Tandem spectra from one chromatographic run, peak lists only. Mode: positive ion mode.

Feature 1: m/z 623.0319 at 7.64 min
(125.993, 41)  (267.941, 34)  (269.937, 43)  (287.951, 37)
(289.945, 67)  (290.928, 43)  (291.940, 57)  (311.952, 34)
(329.958, 38)  (331.955, 131)  (333.953, 43)  (351.961, 102)
(353.956, 58)  (373.966, 33)  (393.969, 235)  (413.978, 187)
(415.972, 168)  (455.988, 203)  (457.982, 51)  (475.993, 279)
(477.991, 405)  (478.990, 44)  (494.005, 34)  (495.999, 35)
(540.005, 999)  (541.008, 104)  (558.018, 354)  (623.032, 907)

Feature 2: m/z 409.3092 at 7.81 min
(107.088, 128)  (121.066, 87)  (135.084, 113)  (143.089, 73)
(147.080, 94)  (157.098, 101)  (159.080, 121)  (161.098, 75)
(161.134, 114)  (163.150, 91)  (172.097, 80)  (173.104, 142)
(175.105, 175)  (185.099, 91)  (187.113, 144)  (191.111, 136)
(197.128, 106)  (199.111, 73)  (210.131, 94)  (212.117, 76)
(215.145, 192)  (217.120, 134)  (223.151, 122)  (231.142, 88)
(234.140, 83)  (243.140, 77)  (249.162, 165)  (265.150, 73)
(266.166, 102)  (267.176, 173)  (269.187, 90)  (283.182, 84)
(295.211, 70)  (391.297, 150)  (392.298, 78)  (409.308, 999)

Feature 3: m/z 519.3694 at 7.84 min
(119.080, 29)  (163.117, 23)  (164.113, 23)  (170.118, 24)
(174.025, 24)  (201.099, 23)  (250.062, 73)  (251.062, 30)
(306.126, 405)  (306.946, 20)  (362.186, 999)  (363.189, 164)
(364.191, 42)  (418.254, 226)  (419.257, 82)  (474.313, 80)
(475.332, 29)

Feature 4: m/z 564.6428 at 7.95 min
(130.092, 12)  (138.902, 12)  (177.088, 18)  (197.051, 15)
(213.113, 14)  (226.957, 18)  (244.128, 13)  (256.309, 17)
(257.298, 12)  (269.089, 12)  (282.282, 23)  (284.273, 12)
(285.131, 12)  (294.314, 12)  (295.175, 12)  (299.235, 18)
(310.316, 13)  (312.358, 26)  (419.291, 12)  (437.318, 29)
(549.370, 21)  (562.590, 16)  (562.625, 25)  (564.641, 999)

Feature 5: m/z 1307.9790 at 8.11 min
(451.318, 999)  (452.320, 328)  (453.322, 69)  (469.328, 246)
(470.333, 97)  (471.329, 23)  (879.643, 48)  (880.648, 32)

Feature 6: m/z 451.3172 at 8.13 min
(200.224, 56)  (249.918, 45)  (255.174, 50)  (258.228, 61)
(302.219, 70)  (344.991, 68)  (371.337, 55)  (377.028, 69)
(381.300, 72)  (412.295, 49)  (448.382, 46)  (451.315, 999)

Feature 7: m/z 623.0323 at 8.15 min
(269.934, 40)  (274.931, 33)  (287.948, 46)  (289.944, 58)
(290.926, 36)  (291.942, 38)  (329.959, 36)  (331.955, 133)
(333.954, 36)  (351.960, 98)  (352.942, 40)  (353.957, 50)
(371.966, 33)  (373.964, 42)  (393.972, 280)  (395.962, 43)
(413.975, 161)  (414.971, 34)  (415.972, 150)  (416.964, 34)
(455.987, 195)  (457.981, 94)  (475.994, 211)  (477.988, 429)
(478.988, 46)  (540.005, 999)  (541.008, 100)  (558.015, 363)
(559.018, 42)  (620.706, 40)  (623.033, 925)

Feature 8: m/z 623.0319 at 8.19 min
(269.938, 38)  (274.935, 37)  (287.948, 50)  (289.942, 63)
(290.928, 53)  (291.936, 46)  (331.953, 111)  (333.950, 65)
(349.966, 41)  (351.959, 74)  (353.955, 59)  (373.963, 49)
(391.977, 34)  (393.970, 205)  (395.966, 50)  (413.977, 155)
(415.972, 146)  (455.987, 202)  (457.981, 66)  (475.995, 215)
(477.990, 395)  (478.987, 60)  (540.006, 999)  (541.008, 129)
(558.015, 305)  (559.021, 43)  (623.031, 981)

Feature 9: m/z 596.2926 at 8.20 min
(117.035, 7)  (309.124, 7)  (311.291, 7)  (313.323, 7)
(441.218, 23)  (497.281, 75)  (498.284, 34)  (536.599, 6)
(592.675, 66)  (593.578, 6)  (593.679, 253)  (594.537, 5)
(594.609, 13)  (594.682, 52)  (596.294, 999)

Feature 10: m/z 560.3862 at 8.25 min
(111.056, 34)  (136.083, 30)  (147.086, 31)  (149.135, 32)
(174.144, 64)  (176.123, 37)  (185.098, 101)  (186.100, 29)
(197.033, 61)  (205.029, 29)  (227.085, 27)  (253.101, 33)
(270.299, 42)  (271.136, 27)  (275.273, 28)  (291.081, 145)
(292.085, 44)  (326.377, 29)  (339.240, 31)  (347.139, 390)
(348.149, 63)  (385.195, 32)  (386.199, 27)  (388.344, 34)
(403.206, 999)  (404.204, 144)  (405.202, 69)  (406.210, 35)
(441.269, 32)  (449.374, 29)  (459.266, 412)  (460.260, 87)
(515.323, 138)  (516.339, 47)  (543.431, 27)  (558.421, 29)

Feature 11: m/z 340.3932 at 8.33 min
(95.087, 7)  (119.072, 6)  (124.113, 6)  (134.099, 51)
(135.100, 9)  (139.041, 6)  (142.077, 8)  (145.054, 9)
(171.094, 6)  (172.061, 8)  (184.887, 7)  (185.093, 6)
(196.112, 8)  (229.153, 6)  (230.127, 6)  (239.167, 5)
(256.262, 20)  (266.195, 6)  (268.298, 6)  (296.107, 6)
(304.765, 6)  (323.121, 7)  (324.324, 15)  (338.284, 183)
(338.353, 16)  (340.393, 999)

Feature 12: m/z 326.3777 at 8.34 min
(95.087, 73)  (100.079, 57)  (102.098, 52)  (109.098, 37)
(124.121, 33)  (130.122, 79)  (140.107, 41)  (175.144, 36)
(187.188, 41)  (200.068, 34)  (209.127, 34)  (267.268, 56)
(282.134, 34)  (284.296, 999)  (285.295, 165)  (324.329, 68)
(326.374, 545)

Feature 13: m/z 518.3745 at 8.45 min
(147.117, 21)  (249.069, 112)  (305.131, 286)  (306.128, 59)
(361.191, 999)  (362.194, 237)  (416.344, 29)  (417.255, 291)
(418.253, 88)  (473.316, 81)  (474.319, 29)  (475.325, 35)

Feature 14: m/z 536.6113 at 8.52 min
(265.061, 53)  (266.066, 7)  (284.330, 24)  (285.336, 9)
(321.124, 163)  (322.128, 34)  (377.186, 360)  (378.190, 110)
(379.194, 17)  (433.248, 134)  (434.252, 51)  (435.255, 11)
(489.312, 37)  (490.316, 17)  (534.595, 16)  (536.611, 999)

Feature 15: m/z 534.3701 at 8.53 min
(265.061, 113)  (284.330, 118)  (321.124, 430)  (322.128, 85)
(377.187, 999)  (378.191, 217)  (379.188, 20)  (433.250, 334)
(434.253, 96)  (489.311, 127)  (490.320, 41)

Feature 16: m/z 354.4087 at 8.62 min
(284.287, 10)  (312.325, 289)  (313.329, 49)  (352.355, 10)
(352.394, 7)  (354.409, 999)

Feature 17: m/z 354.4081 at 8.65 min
(284.293, 22)  (285.299, 6)  (312.326, 165)  (313.330, 28)
(354.409, 999)

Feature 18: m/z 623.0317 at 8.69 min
(248.982, 33)  (269.938, 49)  (274.931, 35)  (287.946, 33)
(289.942, 75)  (290.930, 40)  (291.939, 39)  (311.944, 32)
(329.957, 43)  (331.955, 134)  (333.951, 35)  (351.960, 87)
(352.947, 30)  (353.954, 50)  (373.965, 39)  (393.970, 229)
(395.963, 32)  (411.982, 33)  (413.975, 175)  (415.972, 147)
(455.987, 209)  (457.982, 77)  (475.994, 241)  (476.996, 31)
(477.991, 416)  (478.981, 42)  (494.008, 31)  (540.006, 999)
(541.009, 140)  (558.017, 366)  (559.021, 53)  (620.705, 82)
(623.033, 834)

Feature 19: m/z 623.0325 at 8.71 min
(204.974, 39)  (247.933, 43)  (269.939, 55)  (287.947, 52)
(289.944, 69)  (290.930, 51)  (291.937, 37)  (309.950, 39)
(329.958, 42)  (331.954, 111)  (333.952, 46)  (351.960, 107)
(353.958, 57)  (373.963, 45)  (391.973, 42)  (393.970, 239)
(395.970, 43)  (413.978, 168)  (415.973, 155)  (455.987, 237)
(457.982, 71)  (475.994, 253)  (477.988, 411)  (478.989, 48)
(540.006, 999)  (541.008, 124)  (558.017, 357)  (559.022, 47)
(620.704, 98)  (623.032, 927)

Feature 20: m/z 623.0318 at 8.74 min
(125.994, 38)  (247.931, 37)  (289.947, 67)  (290.928, 38)
(291.940, 44)  (331.954, 121)  (351.959, 61)  (393.972, 197)
(411.983, 35)  (413.976, 123)  (415.971, 125)  (455.986, 170)
(457.983, 55)  (475.993, 174)  (477.987, 346)  (478.992, 42)
(540.005, 907)  (541.009, 111)  (558.018, 341)  (620.708, 97)
(623.033, 999)

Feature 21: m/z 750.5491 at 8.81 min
(135.111, 8)  (138.067, 6)  (161.096, 7)  (163.112, 5)
(173.119, 7)  (179.106, 6)  (184.072, 9)  (185.041, 6)
(221.145, 6)  (248.114, 7)  (265.141, 6)  (279.196, 6)
(280.133, 6)  (283.256, 5)  (314.182, 6)  (320.262, 6)
(336.285, 6)  (379.214, 6)  (390.291, 9)  (409.377, 6)
(438.363, 8)  (463.306, 8)  (496.327, 17)  (497.256, 6)
(498.325, 7)  (514.299, 6)  (524.290, 6)  (529.359, 7)
(570.481, 14)  (580.632, 6)  (588.498, 11)  (588.548, 9)
(732.559, 11)  (746.759, 8)  (748.851, 12)  (750.549, 999)

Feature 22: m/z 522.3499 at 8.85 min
(95.053, 184)  (97.070, 267)  (119.088, 189)  (127.111, 264)
(137.137, 204)  (184.043, 179)  (184.074, 396)  (202.180, 186)
(239.237, 300)  (251.047, 373)  (252.048, 199)  (253.040, 316)
(254.289, 194)  (255.083, 173)  (268.300, 448)  (269.299, 199)
(270.317, 660)  (272.297, 375)  (282.318, 269)  (284.328, 450)
(296.328, 948)  (297.330, 199)  (307.110, 254)  (308.112, 440)
(309.113, 401)  (310.109, 885)  (338.379, 251)  (354.404, 215)
(365.171, 627)  (401.353, 176)  (481.275, 215)  (503.115, 176)
(506.562, 419)  (520.488, 207)  (520.542, 440)  (520.581, 999)

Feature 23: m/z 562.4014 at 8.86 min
(251.048, 110)  (307.109, 320)  (308.111, 80)  (310.310, 27)
(363.172, 999)  (364.176, 220)  (365.176, 32)  (419.233, 427)
(420.235, 90)  (475.297, 87)  (476.302, 26)

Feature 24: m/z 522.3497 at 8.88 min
(123.119, 359)  (123.152, 137)  (151.152, 142)  (152.152, 140)
(155.069, 144)  (163.086, 197)  (168.036, 137)  (171.138, 131)
(177.123, 133)  (185.095, 177)  (189.165, 133)  (191.106, 171)
(205.195, 153)  (239.232, 137)  (240.268, 188)  (251.146, 184)
(253.041, 204)  (254.285, 142)  (265.979, 146)  (267.266, 142)
(268.303, 233)  (269.229, 182)  (270.320, 663)  (284.296, 168)
(296.291, 133)  (296.332, 337)  (299.123, 131)  (311.289, 151)
(370.410, 153)  (405.233, 133)  (423.178, 135)  (491.347, 151)
(495.806, 193)  (503.509, 137)  (520.468, 226)  (520.582, 999)

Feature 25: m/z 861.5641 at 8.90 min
(243.135, 134)  (259.134, 111)  (260.138, 157)  (283.025, 149)
(365.164, 92)  (437.206, 87)  (492.261, 173)  (493.271, 496)
(494.274, 278)  (495.290, 167)  (510.274, 177)  (511.283, 186)
(512.298, 106)  (522.345, 119)  (523.319, 94)  (539.349, 95)
(548.328, 151)  (549.331, 999)  (550.335, 812)  (551.342, 247)
(552.353, 103)  (567.345, 686)  (568.351, 358)  (569.357, 114)
(575.509, 118)  (606.398, 239)  (607.409, 117)  (609.409, 184)
(623.408, 466)  (624.405, 273)  (625.411, 134)  (641.423, 109)
(754.496, 180)  (755.510, 134)  (787.487, 216)  (788.490, 99)

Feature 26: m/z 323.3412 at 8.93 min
(129.073, 42)  (129.091, 39)  (150.103, 39)  (154.152, 44)
(263.162, 48)  (279.192, 40)  (283.321, 38)  (284.288, 38)
(320.329, 39)  (323.339, 999)

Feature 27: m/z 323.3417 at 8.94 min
(169.050, 77)  (174.065, 76)  (198.219, 55)  (225.108, 51)
(241.158, 58)  (295.210, 61)  (295.240, 86)  (321.326, 181)
(323.339, 999)

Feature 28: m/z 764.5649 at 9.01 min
(95.092, 5)  (164.008, 7)  (184.071, 8)  (185.046, 5)
(334.274, 6)  (335.273, 6)  (496.315, 7)  (575.500, 10)
(576.506, 17)  (577.511, 8)  (764.563, 999)

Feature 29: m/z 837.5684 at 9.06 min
(95.090, 68)  (160.115, 58)  (219.177, 147)  (239.237, 65)
(283.318, 71)  (292.179, 64)  (293.196, 55)  (305.192, 139)
(317.201, 90)  (361.255, 156)  (362.266, 72)  (363.262, 163)
(366.261, 55)  (429.329, 112)  (439.848, 59)  (471.366, 81)
(477.294, 79)  (497.357, 60)  (509.339, 74)  (510.336, 63)
(511.363, 92)  (527.353, 82)  (543.316, 62)  (567.420, 999)
(568.424, 605)  (569.431, 80)  (575.506, 245)  (576.500, 85)
(583.420, 82)  (599.424, 128)  (600.414, 75)  (601.406, 93)
(771.566, 224)  (772.574, 180)  (804.571, 161)  (805.584, 156)

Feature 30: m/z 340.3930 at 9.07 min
(95.081, 10)  (96.082, 59)  (97.072, 10)  (100.079, 11)
(107.088, 14)  (109.090, 11)  (110.092, 17)  (111.104, 15)
(123.034, 15)  (123.109, 12)  (128.062, 14)  (135.123, 15)
(137.077, 10)  (138.129, 12)  (142.134, 10)  (149.135, 10)
(166.157, 10)  (173.039, 13)  (205.191, 10)  (240.223, 10)
(246.241, 11)  (270.274, 10)  (271.240, 10)  (292.287, 17)
(296.336, 31)  (320.331, 99)  (321.342, 20)  (338.341, 375)
(340.393, 999)

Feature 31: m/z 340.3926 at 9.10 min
(95.079, 11)  (96.079, 14)  (107.088, 37)  (108.093, 12)
(114.093, 12)  (122.107, 10)  (125.098, 10)  (142.122, 16)
(184.174, 12)  (213.074, 15)  (237.114, 11)  (320.331, 75)
(321.330, 22)  (323.345, 12)  (338.341, 506)  (340.393, 999)

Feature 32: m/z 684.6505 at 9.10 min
(121.105, 30)  (247.241, 28)  (252.268, 137)  (253.274, 21)
(264.268, 459)  (265.252, 181)  (266.253, 25)  (270.276, 33)
(282.278, 999)  (283.283, 175)  (300.290, 459)  (301.294, 67)
(318.301, 56)  (384.384, 50)  (426.393, 32)  (630.613, 24)
(631.626, 24)  (648.626, 97)  (649.635, 23)  (650.636, 20)
(666.638, 450)  (667.641, 152)  (668.643, 44)  (684.655, 39)

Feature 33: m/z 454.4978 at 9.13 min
(187.036, 54)  (282.312, 54)  (300.326, 999)  (301.330, 136)
(338.377, 49)  (452.518, 678)

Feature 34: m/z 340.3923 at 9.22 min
(95.091, 39)  (97.067, 24)  (109.101, 39)  (121.104, 32)
(125.059, 18)  (139.112, 30)  (202.169, 19)  (214.168, 23)
(247.244, 20)  (280.128, 22)  (320.330, 18)  (322.339, 18)
(324.358, 17)  (338.342, 498)  (340.393, 999)

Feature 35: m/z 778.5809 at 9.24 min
(184.074, 29)  (496.328, 6)  (778.580, 999)

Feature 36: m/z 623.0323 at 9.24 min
(287.946, 68)  (289.943, 56)  (290.927, 38)  (291.939, 45)
(331.953, 124)  (349.963, 42)  (351.958, 89)  (353.957, 57)
(393.970, 188)  (395.966, 42)  (413.976, 125)  (415.972, 113)
(455.989, 163)  (457.982, 58)  (475.994, 217)  (477.990, 359)
(478.993, 33)  (540.004, 999)  (541.006, 117)  (558.018, 296)
(559.016, 46)  (620.703, 172)  (623.031, 894)

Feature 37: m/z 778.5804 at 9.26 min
(184.074, 19)  (219.175, 10)  (496.323, 10)  (598.511, 6)
(706.643, 7)  (707.626, 6)  (778.580, 999)

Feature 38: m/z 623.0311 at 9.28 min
(163.111, 39)  (248.981, 37)  (269.939, 46)  (274.930, 35)
(287.947, 62)  (289.944, 102)  (290.926, 54)  (291.939, 49)
(292.924, 41)  (309.954, 35)  (311.941, 35)  (329.957, 41)
(331.953, 153)  (351.959, 108)  (352.947, 51)  (353.955, 65)
(373.964, 67)  (393.970, 258)  (395.964, 35)  (411.980, 39)
(413.978, 178)  (415.971, 149)  (416.957, 35)  (455.987, 252)
(457.983, 69)  (475.993, 284)  (477.990, 466)  (478.987, 55)
(496.005, 37)  (540.007, 999)  (541.009, 100)  (558.017, 425)
(559.019, 70)  (620.640, 34)  (620.709, 184)  (623.032, 914)

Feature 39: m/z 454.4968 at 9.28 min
(282.316, 90)  (300.325, 999)  (301.328, 170)  (452.519, 306)

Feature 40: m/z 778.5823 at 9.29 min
(101.071, 24)  (142.942, 16)  (163.118, 16)  (184.073, 190)
(202.178, 22)  (207.994, 17)  (218.159, 21)  (219.173, 15)
(239.150, 16)  (255.192, 18)  (262.252, 18)  (275.141, 26)
(277.113, 17)  (293.210, 16)  (299.056, 28)  (309.114, 14)
(355.064, 18)  (359.028, 21)  (415.237, 19)  (430.280, 17)
(453.310, 15)  (457.349, 16)  (466.156, 15)  (469.323, 14)
(476.293, 20)  (485.334, 16)  (498.278, 18)  (597.479, 25)
(706.572, 15)  (706.627, 42)  (706.679, 23)  (707.631, 75)
(724.451, 15)  (774.586, 17)  (775.556, 16)  (778.577, 999)

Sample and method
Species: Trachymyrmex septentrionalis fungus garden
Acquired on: maXis
Material: fungus garden
Extract: dichloromethane:methanol 2:1
Method: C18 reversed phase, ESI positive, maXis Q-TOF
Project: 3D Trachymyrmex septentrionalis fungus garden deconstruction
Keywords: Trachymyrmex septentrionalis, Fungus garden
